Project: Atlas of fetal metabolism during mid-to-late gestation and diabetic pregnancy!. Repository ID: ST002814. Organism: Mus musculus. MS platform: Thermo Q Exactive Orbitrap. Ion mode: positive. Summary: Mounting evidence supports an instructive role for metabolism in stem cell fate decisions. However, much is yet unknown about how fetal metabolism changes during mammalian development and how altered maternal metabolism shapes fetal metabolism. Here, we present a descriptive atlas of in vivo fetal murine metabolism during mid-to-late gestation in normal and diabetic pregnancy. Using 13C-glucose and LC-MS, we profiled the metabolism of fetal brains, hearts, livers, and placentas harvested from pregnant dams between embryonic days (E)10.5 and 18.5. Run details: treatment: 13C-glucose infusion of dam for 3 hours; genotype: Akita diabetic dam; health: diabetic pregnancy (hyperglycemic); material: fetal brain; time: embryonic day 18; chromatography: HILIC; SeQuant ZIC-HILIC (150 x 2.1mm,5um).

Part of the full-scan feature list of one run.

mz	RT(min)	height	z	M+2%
561.1962	8.55	2.2e4	-	-
319.1242	8.55	2.2e4	-	-
405.0088	8.55	2.1e4	-	-
147.0956	8.55	2.0e4	-	-
157.0970	8.55	1.9e4	-	-
432.2370	8.55	1.8e4	-	-
100.1124	8.55	1.7e4	-	-
639.0712	8.60	1.7e5	-	-
615.1533	8.60	1.7e5	1	-
423.1300	8.60	1.7e5	-	-
450.0177	8.60	1.1e5	-	-
491.0316	8.60	1.1e5	1	-
180.0865	8.60	1.1e5	-	-
855.0651	8.60	9.9e4	-	-
213.0938	8.60	8.0e4	-	-
175.0824	8.60	7.9e4	-	-
205.0817	8.60	7.5e4	-	-
348.0694	8.60	7.2e4	-	-
260.0526	8.60	7.0e4	-	-
184.0406	8.60	6.3e4	-	-
213.0399	8.60	5.4e4	-	-
290.0197	8.60	5.1e4	-	-
442.1843	8.60	4.6e4	-	-
519.1255	8.60	3.9e4	-	-
138.0548	8.60	3.9e4	-	-
422.0350	8.60	3.8e4	-	-
313.1748	8.60	3.7e4	-	-
171.0049	8.60	3.4e4	-	-
148.0330	8.60	3.3e4	-	-
147.0296	8.60	3.0e4	-	-
450.0042	8.60	3.0e4	-	-
506.0134	8.60	3.0e4	-	-
428.2714	8.60	2.9e4	-	-
168.0654	8.60	2.1e4	-	-
468.0156	8.60	2.1e4	-	-
126.1403	8.60	1.8e4	-	-
109.0763	8.65	2.1e5	-	-
190.1072	8.65	2.0e5	-	-
146.0269	8.65	1.2e5	-	-
212.0156	8.65	1.1e5	-	-
255.0640	8.65	8.7e4	-	-
639.1234	8.65	5.8e4	-	-
279.6855	8.65	4.3e4	-	-
110.0796	8.65	4.2e4	-	-
780.0951	8.65	3.0e4	-	-
318.1291	8.65	3.0e4	-	-
188.0318	8.65	2.9e4	-	-
257.0415	8.65	2.8e4	-	-
156.0267	8.65	2.6e4	-	-
434.3336	8.65	1.3e4	-	-
749.1064	8.71	1.4e5	-	-
890.1254	8.71	7.5e4	-	-
323.1804	8.71	4.5e4	-	-
347.1664	8.71	2.7e4	-	-
732.0518	8.71	2.5e4	-	-
277.1388	8.71	2.3e4	-	-
166.0644	8.71	1.7e4	-	-
174.0871	8.71	1.5e4	-	-
212.0602	8.76	1.8e5	-	-
142.0071	8.76	1.5e5	-	-
710.0732	8.76	1.4e5	1	-
142.0198	8.76	1.0e5	-	-
494.0805	8.76	6.0e4	-	-
212.0520	8.76	4.0e4	-	-
205.0347	8.76	4.0e4	-	-
142.0176	8.76	3.9e4	-	-
327.0078	8.76	3.0e4	-	-
142.0135	8.76	2.8e4	-	-
156.0821	8.76	2.5e4	-	-
191.1387	8.76	2.2e4	-	-
89.0714	8.76	1.6e4	-	-
305.0267	8.81	1.7e5	-	-
241.0485	8.81	1.6e5	-	-
142.0309	8.81	1.2e5	-	-
446.0456	8.81	9.7e4	-	-
184.1416	8.81	9.6e4	-	-
851.0921	8.81	6.5e4	-	-
156.0549	8.81	5.9e4	-	-
142.0026	8.81	4.8e4	-	-
212.1153	8.81	3.1e4	-	-
469.1049	8.81	2.8e4	-	-
205.0221	8.81	2.8e4	-	-
422.2236	8.81	2.5e4	-	-
179.9821	8.81	2.5e4	-	-
382.0671	8.81	2.3e4	-	-
136.0967	8.81	2.2e4	-	-
262.0260	8.81	2.2e4	-	-
523.0863	8.81	1.9e4	-	-
165.1133	8.81	1.9e4	-	-
174.1126	8.81	1.5e4	-	-
212.1270	8.86	1.7e5	-	-
847.1204	8.86	1.3e5	-	-
349.0537	8.86	1.0e5	-	-
466.0199	8.86	8.5e4	-	-
143.0234	8.86	7.4e4	-	-
146.1649	8.86	6.5e4	-	-
646.5820	8.86	5.8e4	-	-
156.0243	8.86	5.8e4	-	-
587.0652	8.86	4.9e4	-	-
607.0390	8.86	4.6e4	-	-
204.1341	8.86	3.9e4	-	-
246.0487	8.86	3.7e4	-	-
728.0827	8.86	3.2e4	-	-
204.1229	8.86	3.0e4	-	-
446.0324	8.86	2.8e4	-	-
282.9175	8.86	2.8e4	-	-
367.1638	8.86	2.7e4	-	-
142.0452	8.91	2.1e5	-	-
110.0715	8.91	1.8e5	-	-
141.9803	8.91	1.4e5	-	-
142.0094	8.91	1.2e5	-	-
250.0504	8.91	1.1e5	-	-
343.0115	8.91	1.1e5	-	-
319.1605	8.91	9.9e4	-	-
494.1322	8.91	6.0e4	-	-
157.0738	8.91	5.6e4	-	-
232.1401	8.91	5.6e4	-	-
449.1093	8.91	3.7e4	-	-
142.0354	8.91	3.6e4	-	-
304.1607	8.91	3.2e4	-	-
245.0894	8.91	2.3e4	-	-
312.1311	8.91	2.3e4	-	-
431.0901	8.91	2.2e4	-	-
730.0466	8.91	2.1e4	-	-
144.1017	8.91	1.5e4	-	-
142.0073	8.97	2.2e5	-	-
142.0705	8.97	1.8e5	-	-
142.0205	8.97	1.4e5	-	-
262.1028	8.97	1.2e5	1	-
235.0921	8.97	1.2e5	-	-
247.1397	8.97	1.1e5	-	-
233.1492	8.97	9.9e4	-	-
219.1336	8.97	9.6e4	-	-
142.0481	8.97	9.5e4	-	-
519.1779	8.97	9.3e4	-	-
152.0471	8.97	9.2e4	-	-
663.0598	8.97	9.1e4	-	-
277.0959	8.97	8.5e4	1	-
295.1493	8.97	7.6e4	-	-
290.1452	8.97	6.9e4	-	-
156.1279	8.97	5.3e4	-	-
142.0337	8.97	4.8e4	-	-
409.1210	8.97	4.4e4	-	-
142.0502	8.97	4.1e4	-	-
261.1202	8.97	4.1e4	-	-
301.1693	8.97	3.7e4	-	-
382.1335	8.97	3.5e4	-	-
217.0815	8.97	3.4e4	-	-
296.1526	8.97	3.0e4	-	-
282.9918	8.97	3.0e4	-	-
142.0395	8.97	2.9e4	-	-
156.0998	8.97	2.7e4	-	-
284.0793	8.97	2.3e4	-	-
312.1749	8.97	2.2e4	-	-
89.1078	8.97	1.9e4	-	-
335.1027	8.97	1.7e4	-	-
290.2683	8.97	1.6e4	-	-
284.0418	8.97	1.5e4	-	-
221.0765	9.02	2.1e5	-	-
212.0119	9.02	1.7e5	1	20
220.0033	9.02	1.6e5	-	-
248.0872	9.02	1.6e5	-	-
271.1047	9.02	1.3e5	-	-
194.1174	9.02	1.1e5	-	-
144.9820	9.02	8.0e4	-	-
203.1281	9.02	7.8e4	-	-
522.2018	9.02	7.6e4	1	-
209.0590	9.02	5.9e4	-	-
305.1082	9.02	5.2e4	-	-
203.0863	9.02	5.1e4	-	-
262.1389	9.02	4.5e4	-	-
465.0774	9.02	4.4e4	-	-
171.0875	9.02	3.6e4	-	-
160.0967	9.02	3.4e4	-	-
156.0698	9.02	3.3e4	-	-
212.1186	9.02	3.0e4	-	-
293.1700	9.02	2.7e4	-	-
442.0353	9.02	2.7e4	-	-
380.1572	9.02	2.5e4	-	-
490.0724	9.02	2.4e4	-	-
246.1332	9.02	2.1e4	-	-
329.1559	9.02	2.1e4	-	-
233.0586	9.02	1.7e4	-	-
335.0728	9.07	1.2e5	-	-
133.0608	9.07	9.8e4	-	-
543.0743	9.07	8.1e4	-	-
422.9778	9.07	6.8e4	-	-
476.0921	9.07	4.5e4	-	-
291.1117	9.07	3.0e4	-	-
260.0438	9.07	2.5e4	-	-
270.0637	9.07	2.5e4	-	-
244.1791	9.07	1.8e4	-	-
256.1022	9.12	2.0e5	-	-
617.9478	9.12	1.8e5	-	-
617.8224	9.12	1.5e5	2	-
184.0088	9.12	1.4e5	-	-
618.1985	9.12	1.3e5	-	-
285.1204	9.12	1.3e5	-	-
233.1128	9.12	1.2e5	-	-
706.3687	9.12	8.2e4	-	-
330.0744	9.12	6.6e4	-	-
299.9693	9.12	6.0e4	-	-
304.0786	9.12	5.9e4	-	-
706.2255	9.12	5.6e4	-	-
308.1087	9.12	5.0e4	-	-
307.9486	9.12	4.7e4	-	-
308.1055	9.12	4.3e4	-	-
308.0303	9.12	4.1e4	-	-
276.0739	9.12	3.8e4	-	-
386.1456	9.12	3.5e4	-	-
181.0705	9.12	3.4e4	-	-
285.0927	9.12	3.3e4	-	-
333.0856	9.12	3.1e4	-	-
502.9431	9.12	3.1e4	-	-
293.0972	9.12	3.0e4	-	-
142.0861	9.12	2.9e4	-	-
301.0697	9.12	2.9e4	-	-
308.1532	9.12	2.9e4	-	-
143.0814	9.12	2.8e4	-	-
618.5739	9.12	2.7e4	-	-
257.1492	9.12	2.6e4	-	-
405.0649	9.12	2.5e4	-	-
247.0475	9.12	2.5e4	-	-
182.0812	9.12	2.2e4	-	-
150.0582	9.12	2.2e4	-	-
173.0918	9.12	1.9e4	-	-
77.0219	9.12	1.4e4	-	-
389.1310	9.17	2.2e5	1	-
205.0817	9.17	1.8e5	-	-
588.0857	9.17	1.2e5	-	-
122.0813	9.17	8.8e4	-	-
706.0818	9.17	8.2e4	-	-
282.1000	9.17	6.6e4	-	-
705.9396	9.17	6.5e4	-	-
203.0829	9.17	5.6e4	-	-
379.9353	9.17	4.9e4	-	-
618.4488	9.17	4.8e4	-	-
457.9251	9.17	4.7e4	-	-
308.2324	9.17	4.4e4	-	-
706.5120	9.17	4.1e4	-	-
161.1282	9.17	3.6e4	-	-
98.9845	9.17	3.4e4	-	-
179.0483	9.17	3.2e4	-	-
198.1705	9.17	3.1e4	-	-
261.9846	9.17	2.9e4	-	-
109.0287	9.17	2.9e4	-	-
207.0053	9.17	2.8e4	-	-
408.0753	9.17	2.6e4	-	-
176.0917	9.17	2.5e4	-	-
284.1333	9.17	2.4e4	-	-
171.1378	9.17	1.9e4	-	-
304.0592	9.17	1.9e4	-	-
301.0162	9.17	1.9e4	-	-
198.1122	9.17	1.6e4	-	-
243.0261	9.22	2.2e5	1	11
212.1755	9.22	2.1e5	1	-
618.0729	9.22	1.5e5	-	-
212.0865	9.22	1.3e5	-	-
131.1179	9.22	1.3e5	1	20
282.2786	9.22	1.1e5	-	-
74.0970	9.22	8.1e4	-	-
228.1228	9.22	4.8e4	-	-
198.0763	9.22	4.7e4	-	-
562.1536	9.22	4.0e4	-	-
279.0665	9.22	3.5e4	-	-
308.1479	9.22	3.4e4	-	-
256.9273	9.22	3.4e4	-	-
246.0362	9.22	2.8e4	-	-
244.1180	9.22	2.4e4	-	-
512.9480	9.22	2.3e4	-	-
249.0462	9.22	2.3e4	-	-
705.7953	9.22	2.2e4	-	-
152.0705	9.22	2.2e4	-	-
706.6548	9.22	1.9e4	-	-
246.9847	9.22	1.3e4	-	-
117.0660	9.22	1.3e4	-	-
283.0185	9.27	1.8e5	1	10
212.0633	9.27	1.4e5	-	-
617.6973	9.27	5.4e4	-	-
264.0468	9.27	5.3e4	-	-
353.1332	9.27	4.9e4	-	-
267.0565	9.27	4.7e4	-	-
432.0659	9.27	4.5e4	-	-
414.8833	9.27	4.1e4	-	-
176.9613	9.27	3.9e4	-	-
469.0492	9.27	2.9e4	-	-
398.9931	9.27	2.7e4	-	-
280.0698	9.27	2.7e4	-	-
336.0683	9.27	2.5e4	-	-
284.0832	9.27	2.4e4	-	-
549.5101	9.27	2.4e4	-	-
171.0051	9.27	2.3e4	-	-
298.9924	9.27	2.1e4	-	-
336.8938	9.27	1.9e4	-	-
286.0286	9.27	1.9e4	-	-
218.1243	9.27	1.8e4	-	-
191.1105	9.27	1.7e4	-	-
289.1136	9.27	1.6e4	-	-
332.0531	9.27	1.4e4	-	-
273.0364	9.32	1.6e5	-	-
212.1301	9.32	1.6e5	-	-
312.1193	9.32	1.3e5	-	-
311.1160	9.32	1.3e5	-	-
316.1327	9.32	1.1e5	1	30
308.0751	9.32	7.3e4	-	-
313.1227	9.32	6.9e4	-	-
219.0051	9.32	6.8e4	-	-
274.0398	9.32	6.3e4	-	-
231.0107	9.32	6.1e4	-	-
313.0287	9.32	5.9e4	-	-
291.0469	9.32	5.1e4	-	-
226.0554	9.32	4.6e4	-	-
275.0433	9.32	4.5e4	-	-
237.0155	9.32	4.4e4	-	-
314.1262	9.32	3.7e4	-	-
276.0467	9.32	3.6e4	-	-
315.1292	9.32	3.0e4	-	-
290.0633	9.32	2.7e4	-	-
220.0084	9.32	2.5e4	-	-
314.0321	9.32	2.4e4	-	-
166.0862	9.32	2.4e4	-	-
549.6214	9.32	2.3e4	-	-
277.0498	9.32	2.2e4	-	-
221.0116	9.32	2.1e4	-	-
193.9879	9.32	2.0e4	-	-
347.1663	9.32	2.0e4	-	-
240.9247	9.32	1.9e4	-	-
278.9092	9.32	1.8e4	-	-
104.1181	9.38	6.7e4	-	-
303.0469	9.38	4.9e4	1	-
321.0574	9.38	3.4e4	-	-
312.1749	9.38	3.1e4	-	-
212.1144	9.38	2.8e4	-	-
309.1649	9.43	2.2e5	1	18
343.1911	9.43	1.3e5	-	-
684.2543	9.43	9.8e4	1	-
315.1851	9.43	7.3e4	-	-
340.1811	9.43	4.7e4	-	-
589.0432	9.43	3.7e4	-	-
346.1241	9.43	3.3e4	-	-
665.0371	9.43	3.1e4	-	-
212.0740	9.43	3.0e4	-	-
428.0781	9.43	1.7e4	-	-
214.9706	9.43	1.5e4	-	-
333.0584	9.43	1.5e4	-	-
586.0942	9.48	1.3e5	-	-
587.0975	9.48	1.1e5	1	24
590.1077	9.48	5.8e4	-	-
205.1180	9.48	3.9e4	-	-
596.3109	9.48	2.1e4	-	-
250.0377	9.48	1.3e4	-	-
104.0780	9.54	2.2e5	-	-
104.1213	9.54	7.9e4	-	-
725.9241	9.54	4.8e4	-	-
104.1009	9.54	4.5e4	-	-
649.0207	9.54	3.7e4	-	-
148.0966	9.54	2.8e4	-	-
681.0680	9.54	2.7e4	-	-
681.2108	9.54	2.5e4	-	-
595.9345	9.54	1.6e4	-	-
97.0280	9.54	1.2e4	-	-
719.0889	9.54	1.2e4	-	-
525.0285	9.59	2.3e5	1	-
104.1106	9.59	1.9e5	-	-
104.1035	9.59	1.7e5	-	-
104.1189	9.59	1.6e5	-	-
427.0942	9.59	1.6e5	1	-
627.9475	9.59	1.0e5	1	17
709.6468	9.59	9.8e4	1	-
828.0883	9.59	8.1e4	-	-
136.0617	9.59	7.4e4	-	-
104.1222	9.59	5.4e4	-	-
212.1085	9.59	4.5e4	-	-
586.9750	9.59	3.8e4	-	-
605.9786	9.59	3.8e4	-	-
274.0138	9.59	3.6e4	-	-
426.9905	9.59	2.7e4	-	-
538.0822	9.59	2.6e4	-	-
596.1859	9.59	2.5e4	-	-
680.9247	9.59	2.1e4	-	-
596.0604	9.59	1.9e4	-	-
567.9684	9.59	1.7e4	-	-
114.0551	9.59	1.1e4	-	-
364.0642	9.65	2.2e5	1	-
104.0802	9.65	1.8e5	-	-
104.1113	9.65	1.5e5	-	-
621.6937	9.65	1.4e5	-	-
319.1127	9.65	1.2e5	-	-
710.3630	9.65	1.2e5	-	-
546.9979	9.65	1.1e5	1	14
260.0524	9.65	9.4e4	-	-
827.9213	9.65	7.8e4	3	-
710.5060	9.65	6.4e4	-	-
104.1125	9.65	6.1e4	-	-
327.5959	9.65	4.5e4	-	-
551.9518	9.65	4.2e4	-	-
621.9448	9.65	4.1e4	-	-
177.0504	9.65	3.6e4	-	-
386.2310	9.65	3.1e4	-	-
484.2756	9.65	2.9e4	-	-
